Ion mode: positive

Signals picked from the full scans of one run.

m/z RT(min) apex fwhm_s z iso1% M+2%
466.261 13.31 1.5e1 7 - - -
149.025 13.32 6.1e0 5 - - -
101.007 13.33 7.1e0 4 - - -
540.195 13.34 9.1e0 10 - - -
354.947 13.34 6.1e0 3 - - -
199.982 13.34 3.0e0 4 - - -
102.128 13.35 1.0e1 7 - - -
483.267 13.36 2.4e1 3 - - -
111.980 13.36 1.0e1 5 - - -
539.194 13.37 3.5e1 10 - - -
101.510 13.37 1.3e1 7 - - -
100.959 13.37 6.1e0 4 - - -
312.266 13.38 3.5e1 13 - - -
256.919 13.38 1.5e1 6 - - -
300.981 13.38 1.1e1 3 - - -
165.985 13.39 2.5e1 6 - - -
313.919 13.39 1.3e1 6 - - -
144.997 13.39 9.6e0 3 - - -
138.976 13.39 1.4e1 7 - - -
256.915 13.39 1.3e1 5 - - -
126.975 13.39 6.1e0 7 - - -
117.961 13.41 1.3e1 4 - - -
114.013 13.41 7.1e0 3 - - -
127.969 13.41 7.1e0 8 - - -
108.025 13.41 6.1e0 6 - - -
102.096 13.42 7.1e0 9 - - -
113.964 13.44 2.7e1 3 - - -
483.280 13.45 2.3e1 6 - - -
185.978 13.45 6.1e0 3 - - -
541.193 13.45 1.6e1 11 - - -
128.958 13.46 1.3e1 4 - - -
101.966 13.46 1.0e1 8 - - -
159.975 13.46 7.1e0 5 - - -
188.972 13.47 4.1e0 5 - - -
101.013 13.48 1.1e1 3 - - -
102.133 13.48 6.1e0 3 - - -
483.458 13.48 3.0e0 3 - - -
154.967 13.49 2.1e1 5 - - -
270.101 13.50 1.6e1 8 - - -
185.985 13.50 5.1e0 4 - - -
